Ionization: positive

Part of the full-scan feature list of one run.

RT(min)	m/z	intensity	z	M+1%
13.00	200.0	2.5e2	-	-
13.06	214.1	2.3e2	-	-
13.09	337.1	4.5e2	-	-
13.12	131.0	2.4e2	-	-
13.12	249.2	4.8e2	-	-
13.15	214.1	2.4e2	-	-
13.17	170.0	2.6e2	-	-
13.23	131.0	2.6e2	-	-
13.23	170.0	2.9e2	-	-
13.35	200.0	2.3e2	-	-
13.38	214.1	2.4e2	-	-
13.41	214.1	2.3e2	-	-
13.44	214.1	2.4e2	-	-
13.49	170.0	2.6e2	-	-
13.50	200.2	3.8e2	-	-
13.52	200.2	5.6e2	-	-
13.53	200.2	5.9e2	-	-
13.57	196.2	2.5e2	-	-
13.67	170.0	3.0e2	-	-
13.73	170.0	2.3e2	-	-
13.75	140.0	2.6e2	-	-
13.77	170.0	2.4e2	-	-
13.78	187.0	2.7e2	-	-
13.80	641.4	3.4e2	-	-
13.83	293.2	1.1e3	-	-
13.83	214.1	2.4e2	-	-
13.85	641.4	2.5e2	-	-
13.89	170.0	2.4e2	-	-
13.92	214.1	2.3e2	-	-
13.97	535.2	4.3e2	-	-
13.99	170.0	2.3e2	-	-
14.00	187.0	2.6e2	-	-
14.03	187.0	2.4e2	-	-
14.06	112.0	2.5e2	-	-
14.15	398.2	3.4e2	-	-
14.16	304.3	4.4e2	-	-
14.19	187.0	2.8e2	-	-
14.26	140.0	2.6e2	-	-
14.26	327.1	7.8e2	-	-
14.29	187.0	2.4e2	-	-
